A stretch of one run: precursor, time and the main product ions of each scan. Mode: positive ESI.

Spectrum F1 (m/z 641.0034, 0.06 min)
large (> 25 %): m/z 602.0193
small (≤ 25 %): m/z 478.9729

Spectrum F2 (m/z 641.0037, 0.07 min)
large (> 25 %): m/z 602.0264
small (≤ 25 %): m/z 517.9938, 603.0322, 582.0120

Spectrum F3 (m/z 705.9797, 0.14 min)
large (> 25 %): m/z 644.0086, 705.9844, 602.0193
small (≤ 25 %): m/z 645.0112, 685.9790, 622.0372, 582.0103, 646.0161

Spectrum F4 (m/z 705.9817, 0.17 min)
large (> 25 %): m/z 644.0110, 705.9821
small (≤ 25 %): m/z 602.0239, 645.0150, 685.9726, 582.0153, 622.0346, 646.0143, 603.0223

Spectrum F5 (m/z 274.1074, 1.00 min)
large (> 25 %): m/z 274.1084, 259.0847
small (≤ 25 %): m/z 216.0652, 244.0611, 260.0898, 226.0493, 213.0804, 122.0600, 167.0035, 185.0823, 91.0561, 228.1033, 245.0671, 162.0575, 258.0714, 123.0117, 198.0542, 185.0136, 212.0743, 230.0866, 217.0688, 188.0694

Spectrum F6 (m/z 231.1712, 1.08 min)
large (> 25 %): m/z 215.0946, 200.0708
small (≤ 25 %): m/z 216.0977, 172.0757, 201.0763, 156.0770, 186.0894, 204.0990, 107.0704, 126.0955, 214.0874, 154.0718, 173.0785, 182.0583, 184.9932, 115.9559

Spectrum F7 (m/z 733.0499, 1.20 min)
large (> 25 %): m/z 644.0099, 622.0281, 131.0033
small (≤ 25 %): m/z 377.0120, 623.0338, 115.0368, 602.0261, 645.0135, 290.0037

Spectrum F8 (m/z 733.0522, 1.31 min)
large (> 25 %): m/z 622.0286, 644.0118, 377.0166, 131.0014, 149.0124
small (≤ 25 %): m/z 623.0293, 645.0203, 386.0261, 115.0381, 582.0178, 112.9893, 602.0142, 641.0034

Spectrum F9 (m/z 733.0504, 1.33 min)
large (> 25 %): m/z 622.0294, 644.0095, 131.0020, 377.0141, 149.0124
small (≤ 25 %): m/z 602.0132, 623.0358, 115.0372, 645.0065, 641.0180

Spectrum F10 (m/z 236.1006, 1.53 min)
large (> 25 %): m/z 218.0928, 150.0663
small (≤ 25 %): m/z 200.0830, 190.0976, 162.0657, 149.0587, 236.1023, 179.1191, 176.0453, 151.0700, 219.0935, 135.0562, 123.0443, 146.9751, 164.9830, 108.0437, 160.0719, 131.0024, 175.0871, 135.0900

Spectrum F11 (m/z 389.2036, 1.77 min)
large (> 25 %): m/z 389.2049
small (≤ 25 %): m/z 146.0925, 163.0411, 217.1040, 98.0616, 144.0652, 244.1153, 117.0527, 111.0636, 149.0217, 128.0746, 131.0015, 208.1008

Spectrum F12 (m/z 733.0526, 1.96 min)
large (> 25 %): m/z 622.0276, 644.0099, 131.0019, 377.0165, 115.0379
small (≤ 25 %): m/z 623.0252, 149.0124, 223.0471, 645.0136

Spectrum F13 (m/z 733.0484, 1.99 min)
large (> 25 %): m/z 644.0108, 622.0313, 131.0030, 377.0156
small (≤ 25 %): m/z 602.0246, 645.0142, 623.0238, 425.0705, 132.0045

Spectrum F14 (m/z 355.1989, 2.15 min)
large (> 25 %): m/z 236.1276, 295.1786, 208.1323, 355.1961
small (≤ 25 %): m/z 218.1173, 296.1496, 206.1170, 237.1299, 353.1747, 260.1273, 194.1174, 278.1436, 190.1233, 136.0751, 242.1175, 219.1167, 210.1222, 192.1151, 235.1466, 238.1368, 108.0813, 207.1219

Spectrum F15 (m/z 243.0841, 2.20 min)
large (> 25 %): m/z 214.0873, 229.1105
small (≤ 25 %): m/z 192.1127, 215.0886, 186.0921, 149.1087, 124.0853, 142.0302, 230.1130, 131.0495, 84.0827, 120.0816, 131.0744, 155.0374, 187.0908, 137.0268, 193.1138, 228.1016, 163.0384, 132.0815, 216.0984, 81.0714

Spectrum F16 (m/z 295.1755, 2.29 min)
large (> 25 %): m/z 151.0393
small (≤ 25 %): m/z 222.1125, 136.0764, 157.0887, 195.1132, 152.0430, 221.1299, 293.1492, 251.0880, 156.0799, 158.0950, 164.0730, 239.1404, 123.0458, 91.0548, 129.1017, 223.1154, 110.0977, 133.0759, 137.0782, 128.1193, 84.0805

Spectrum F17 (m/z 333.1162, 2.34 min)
large (> 25 %): m/z 147.0445, 204.1031, 333.1151
small (≤ 25 %): m/z 275.1096, 205.1050, 188.1746, 148.0479, 119.0482, 171.1486, 331.1681, 316.1208, 317.1859, 200.0701, 331.1333, 286.1393, 149.0600, 91.0554, 122.0965, 192.1021, 136.0773, 218.1130, 317.1541

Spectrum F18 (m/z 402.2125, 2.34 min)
large (> 25 %): m/z 202.1074, 145.0509
small (≤ 25 %): m/z 402.2091, 123.1180, 203.1109, 400.1785, 400.1458, 400.2263, 102.0912, 228.1257, 383.1252, 206.0794, 84.0822, 204.1151, 115.9609, 81.0702, 160.0784, 122.0613, 399.1594, 134.0589, 229.1285, 385.1765

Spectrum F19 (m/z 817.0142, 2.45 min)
large (> 25 %): m/z 419.0036, 421.0016
small (≤ 25 %): m/z 422.9991, 420.0068, 221.0192, 422.0056, 238.9848, 240.9831, 223.0167, 424.0012, 163.0172, 424.9966, 419.1495, 203.0084, 417.1152, 326.9844, 227.9915, 242.9838

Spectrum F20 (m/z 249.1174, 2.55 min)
large (> 25 %): m/z 145.0178, 189.0438, 233.0702, 161.0656, 163.0283, 207.0544, 227.1041, 100.9917, 183.0790, 139.0521, 205.0912
small (≤ 25 %): m/z 249.1175, 119.0027, 126.0445, 181.0390, 152.0608, 143.0024, 190.0479, 117.0393, 174.0734, 234.0750, 171.0333

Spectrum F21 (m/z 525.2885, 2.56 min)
large (> 25 %): m/z 525.2897
small (≤ 25 %): m/z 525.5930, 525.6763

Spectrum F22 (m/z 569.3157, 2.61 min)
large (> 25 %): m/z 569.3162
small (≤ 25 %): m/z 293.1435

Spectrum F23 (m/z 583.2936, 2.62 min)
large (> 25 %): m/z 583.2945
small (≤ 25 %): m/z 525.2892, 526.2933, 315.1580, 293.1446, 527.2971

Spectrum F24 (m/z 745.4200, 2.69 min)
large (> 25 %): m/z 745.4210
small (≤ 25 %): m/z 381.1964

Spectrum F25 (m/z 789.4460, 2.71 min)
large (> 25 %): m/z 789.4469
small (≤ 25 %): m/z 789.8226, 789.9190

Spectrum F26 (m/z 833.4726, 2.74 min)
large (> 25 %): m/z 833.4723
small (≤ 25 %): m/z 833.8582

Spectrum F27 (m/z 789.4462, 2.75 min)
large (> 25 %): m/z 789.4454

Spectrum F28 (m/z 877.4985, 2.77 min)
large (> 25 %): m/z 877.4977
small (≤ 25 %): m/z 133.0870

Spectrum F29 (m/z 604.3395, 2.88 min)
large (> 25 %): m/z 604.3345
small (≤ 25 %): m/z 133.0850, 180.1040, 303.1713, 89.0608, 464.2154, 151.0403, 602.2722, 168.1039, 481.2678, 602.3172, 602.2081, 177.1141, 178.0860, 343.1584, 525.2910, 601.2628, 166.0883, 240.1027, 589.3039, 321.1827, 275.1792

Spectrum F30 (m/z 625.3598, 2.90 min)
large (> 25 %): m/z 622.0290, 623.0325, 468.2504
small (≤ 25 %): m/z 593.3336, 540.0064, 344.1744, 469.2536, 594.3369, 477.9902, 343.1659, 558.0178, 301.1561, 393.9721, 475.9950, 455.9886, 345.1763, 541.0097, 595.3416, 470.2604, 413.9776, 415.9731, 331.9549

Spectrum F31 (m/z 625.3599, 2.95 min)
large (> 25 %): m/z 622.0287, 468.2499, 623.0319
small (≤ 25 %): m/z 593.3334, 540.0061, 344.1739, 469.2530, 594.3367, 477.9898, 558.0167, 343.1664, 301.1556, 475.9948, 455.9880, 393.9716, 541.0087, 204.1026, 345.1772, 415.9728, 413.9762, 331.9553, 470.2577

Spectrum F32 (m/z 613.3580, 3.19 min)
large (> 25 %): m/z 180.1025
small (≤ 25 %): m/z 486.2632, 611.1856, 181.1062, 611.3395, 597.3990, 305.1847, 610.1741, 361.1760, 126.0899, 303.1697, 593.3378, 287.1353, 168.1015, 598.4041, 151.0405, 259.1415, 468.2484, 166.0899, 293.1860, 471.2630, 205.0850

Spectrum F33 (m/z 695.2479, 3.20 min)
large (> 25 %): m/z 151.0395
small (≤ 25 %): m/z 137.0601, 471.1443, 259.0968, 152.0437, 309.1126, 193.0506, 211.0602, 307.0953, 163.0379, 472.1482, 499.1719, 277.0875, 481.1621, 175.0757, 483.1812, 347.1276, 260.1027, 337.1058, 308.1039, 339.1280, 321.1136

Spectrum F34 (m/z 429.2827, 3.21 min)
large (> 25 %): m/z 429.2819
small (≤ 25 %): m/z 203.0710, 151.0385, 414.3378, 355.1180, 175.0775, 427.2687, 267.1029, 137.0617, 356.1232, 426.3044, 312.1006, 427.3017, 204.0750, 327.1208, 180.1023, 303.1721, 413.3198, 295.1018, 152.0427, 323.0922, 119.0855

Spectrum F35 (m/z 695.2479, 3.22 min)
large (> 25 %): m/z 151.0392
small (≤ 25 %): m/z 137.0605, 259.0976, 309.1122, 152.0414, 193.0494, 277.0868, 262.1077, 175.0776, 211.0598, 153.0548, 692.2744, 325.1075, 471.1391, 499.1727, 125.0609, 307.1002, 361.1411, 692.3734, 303.1741, 203.0686, 483.1843

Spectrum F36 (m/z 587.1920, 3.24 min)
large (> 25 %): m/z 151.0395, 137.0600
small (≤ 25 %): m/z 231.0661, 297.1140, 175.0382, 464.2188, 429.1323, 463.1393, 339.0869, 152.0425, 199.0385, 421.2382, 417.1333, 283.0963, 281.0815, 587.1885, 257.0832, 321.1140, 465.2219, 293.0811, 341.1023, 420.2270

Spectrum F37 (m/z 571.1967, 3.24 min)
large (> 25 %): m/z 569.3138, 151.0403
small (≤ 25 %): m/z 137.0613, 231.0652, 321.1101, 401.1403, 286.1070, 553.1901, 180.1028, 152.0432, 568.3169, 342.1170, 163.0773, 203.0697, 168.1047, 187.0748, 568.2612, 374.3055, 243.0981, 297.1127, 347.1271, 227.0730

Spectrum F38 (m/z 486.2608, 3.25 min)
large (> 25 %): m/z 486.2597, 361.1769, 346.1516, 337.0708, 365.0656
small (≤ 25 %): m/z 345.1458, 362.1801, 182.0818, 180.1018, 301.1540, 347.1561, 329.1478, 140.1085, 426.2374, 359.1631, 286.1315, 322.0452, 484.3770, 303.1730, 287.1400, 285.1230, 126.0913

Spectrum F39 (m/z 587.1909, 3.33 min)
large (> 25 %): m/z 151.0394
small (≤ 25 %): m/z 558.0118, 137.0586, 466.1525, 464.2202, 311.0928, 464.1311, 585.2787, 180.1015, 362.1147, 301.0753, 407.1512, 257.1221, 293.0822, 283.0974, 463.1399, 466.2367, 462.1975, 259.0972, 265.0911, 401.1430, 299.0613

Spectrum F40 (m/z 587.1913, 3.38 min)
large (> 25 %): m/z 151.0395
small (≤ 25 %): m/z 283.0966, 255.1028, 407.1481, 152.0427, 584.1613, 284.1008, 256.1060, 195.0819, 389.1381, 585.1618, 223.0767, 408.1524, 227.1080, 558.0168, 137.0607, 240.0788, 462.2023, 463.1391, 362.1139, 153.0453, 417.1334

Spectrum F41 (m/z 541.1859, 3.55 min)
large (> 25 %): m/z 151.0394, 539.1672
small (≤ 25 %): m/z 191.0717, 162.1136, 137.0593, 321.1110, 359.1289, 317.1197, 335.1276, 347.1286, 175.0746, 333.1131, 349.1415, 303.1036, 318.1211, 187.0766, 539.2972, 307.0964, 291.1006, 165.0931, 539.2545, 417.1309

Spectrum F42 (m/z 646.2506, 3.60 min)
large (> 25 %): m/z 297.1127
small (≤ 25 %): m/z 335.1283, 298.1165, 137.0603, 187.0760, 201.0912, 321.1123, 333.1133, 521.1962, 347.1280, 299.1250, 265.0861, 175.0757, 303.1020, 317.1180, 349.1449, 307.0963, 323.1282, 309.1126, 336.1313, 277.0864, 291.1033

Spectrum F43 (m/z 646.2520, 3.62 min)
large (> 25 %): m/z 297.1128
small (≤ 25 %): m/z 298.1163, 335.1285, 201.0917, 137.0602, 187.0760, 321.1129, 333.1125, 299.1260, 347.1272, 175.0758, 521.1956, 265.0871, 303.1020, 307.0966, 349.1427, 336.1312, 309.1114, 323.1284, 317.1180, 291.1009, 277.0869

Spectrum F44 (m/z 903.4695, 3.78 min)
large (> 25 %): m/z 903.4694
small (≤ 25 %): m/z 151.0399, 413.2643, 259.0962, 414.2659, 137.0616, 540.2162, 291.1713, 297.1084, 901.4419, 120.0839, 309.1114, 293.1945, 470.1747, 901.2914, 513.2552, 447.1533, 511.2375, 343.1556, 151.0744, 462.2056, 497.1499

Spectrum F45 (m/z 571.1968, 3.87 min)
large (> 25 %): m/z 151.0390, 362.1149, 137.0600, 569.3178, 388.1341, 389.1352
small (≤ 25 %): m/z 175.0379, 432.1232, 390.1450, 525.1910, 363.1203, 152.0432, 199.0759, 433.1315, 571.2046, 364.1309, 293.0852, 373.1044, 323.0848, 131.0502, 151.0739, 445.1249

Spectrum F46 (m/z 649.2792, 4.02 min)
large (> 25 %): m/z 137.0604, 151.0752, 457.1656, 297.1122, 298.1183, 321.1126, 309.1120, 205.1236, 323.1279, 203.1076
small (≤ 25 %): m/z 649.2782, 336.1349, 335.1271, 425.1341, 445.1648, 308.1035, 322.1163, 291.1027, 187.0754, 333.1093, 135.0473, 310.1180

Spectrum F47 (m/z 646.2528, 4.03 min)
large (> 25 %): m/z 297.1125, 137.0605, 335.1292, 321.1110, 151.0760
small (≤ 25 %): m/z 201.0916, 298.1165, 309.1142, 187.0751, 333.1122, 347.1269, 457.1671, 323.1276, 521.1986, 175.0751, 265.0887, 303.1020, 277.0829, 299.1290, 203.1057, 291.1027, 307.0990

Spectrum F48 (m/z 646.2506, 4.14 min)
large (> 25 %): m/z 297.1132, 187.0762, 335.1286, 137.0594, 201.0911, 333.1122, 321.1128
small (≤ 25 %): m/z 347.1290, 175.0754, 299.1280, 521.1968, 298.1173, 317.1189, 303.1038, 323.1281, 349.1430, 307.0969, 309.1129, 336.1300, 469.1671, 334.1153, 291.1014

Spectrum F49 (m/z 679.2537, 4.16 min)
large (> 25 %): m/z 351.1572, 137.0600, 151.0396, 348.1485, 352.1606
small (≤ 25 %): m/z 385.1335, 367.1225, 337.1452, 159.0423, 348.6505, 525.1895, 364.1302, 252.0915, 403.1421, 524.1838, 401.1394, 526.1986, 261.0969, 297.1125, 363.1204, 205.1237, 362.1157

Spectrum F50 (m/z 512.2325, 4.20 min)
large (> 25 %): m/z 205.1228, 137.0603, 385.1320, 367.1227, 295.1283
small (≤ 25 %): m/z 261.0961, 286.1224, 252.0913, 173.0976, 403.1428, 206.1259, 370.1129, 384.0875, 352.1034, 406.1294, 388.1183, 145.1011, 304.1316, 386.1371, 421.1582, 368.1266, 404.1443

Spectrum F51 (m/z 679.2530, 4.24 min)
large (> 25 %): m/z 151.0395, 364.1311, 137.0599, 297.1128, 527.2036, 526.1982, 153.0558, 365.1323
small (≤ 25 %): m/z 325.1087, 525.1900, 362.1180, 363.1255, 339.1261, 159.0433, 293.0820, 403.1534, 524.1822, 191.0691, 679.2516, 337.1434, 259.0958, 351.1553

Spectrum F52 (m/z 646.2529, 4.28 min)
large (> 25 %): m/z 297.1133, 201.0922, 335.1277, 187.0753, 321.1124
small (≤ 25 %): m/z 137.0600, 291.1014, 333.1115, 323.1287, 298.1144, 256.2651, 299.1251, 347.1277, 521.1954, 357.2793, 307.0975, 303.0999, 349.1455, 175.0755, 317.1183, 265.0866, 336.1302

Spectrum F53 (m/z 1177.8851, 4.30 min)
large (> 25 %): m/z 357.2801, 358.2831, 375.2901
small (≤ 25 %): m/z 785.5925, 786.5961, 339.2692, 376.2936, 359.2860, 767.5817, 787.5996, 393.3006, 768.5857, 340.2726, 195.1386, 243.2115, 321.2590, 357.8166, 215.1800

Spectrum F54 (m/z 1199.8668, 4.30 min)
large (> 25 %): m/z 415.2828, 416.2862
small (≤ 25 %): m/z 807.5742, 808.5777, 433.2933, 417.2896, 809.5811, 434.2968

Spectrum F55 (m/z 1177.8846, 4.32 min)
large (> 25 %): m/z 357.2798, 358.2831
small (≤ 25 %): m/z 375.2901, 785.5915, 339.2696, 786.5958, 376.2932, 359.2867, 767.5818, 393.2998, 787.5985, 340.2722, 768.5859, 373.2746

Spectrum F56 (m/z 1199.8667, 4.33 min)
large (> 25 %): m/z 415.2826, 416.2859
small (≤ 25 %): m/z 413.2668, 807.5734, 808.5770, 433.2933, 414.2698, 417.2886, 809.5807, 434.2963

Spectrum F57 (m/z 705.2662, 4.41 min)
large (> 25 %): m/z 379.1155
small (≤ 25 %): m/z 380.1204, 705.2642, 151.0379, 473.3200, 350.1481, 381.1207, 349.1383, 159.0435, 397.3110, 644.0135, 703.4362, 189.0535, 489.2874, 489.2486, 702.3919, 203.1096, 702.3373, 308.1120, 147.0446, 121.0368, 453.2170

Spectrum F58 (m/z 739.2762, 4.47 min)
large (> 25 %): m/z 151.0393, 739.2697, 137.0595
small (≤ 25 %): m/z 231.0674, 401.1371, 373.1452, 437.1907, 419.1475, 600.2337, 259.0963, 615.2191, 387.1233, 447.1433, 497.1931, 571.1888, 205.0507, 665.2399, 201.0933, 153.0556, 737.4513, 257.0813, 525.1859

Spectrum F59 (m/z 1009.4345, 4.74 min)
large (> 25 %): m/z 151.0394, 483.1782, 137.0602
small (≤ 25 %): m/z 484.1880, 205.1232, 152.0459, 991.4307, 1007.4166, 1009.4240, 177.0909, 165.0924, 349.1458, 175.1112, 378.1385, 259.0986, 260.1023, 667.2509, 189.1247, 138.0598, 347.1271, 207.1359, 365.1369

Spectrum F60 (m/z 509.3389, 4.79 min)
large (> 25 %): m/z 384.2549, 385.2576
small (≤ 25 %): m/z 509.3405, 328.1885, 151.0385, 383.2430, 386.2605, 140.0700, 221.1159, 507.3330, 189.1681, 177.0928, 329.1898, 173.1361, 385.1457, 237.0961, 275.1057, 147.0802

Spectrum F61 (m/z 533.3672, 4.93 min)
large (> 25 %): m/z 533.3681
small (≤ 25 %): m/z 201.0701, 531.3648, 95.0850, 260.1202, 453.2416, 137.1326, 455.3012

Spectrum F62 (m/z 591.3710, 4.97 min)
large (> 25 %): m/z 591.3729, 301.1553
small (≤ 25 %): m/z 180.1034, 533.3737, 302.1584, 299.1393, 534.3687, 217.1315, 177.0925, 588.4021, 535.3696, 93.0720, 151.0410, 588.3417, 589.3652, 471.2749

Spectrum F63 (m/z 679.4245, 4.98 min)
large (> 25 %): m/z 679.4247
small (≤ 25 %): m/z 151.0394, 621.4146, 137.0606, 677.2941, 622.4141, 279.1343, 443.1872
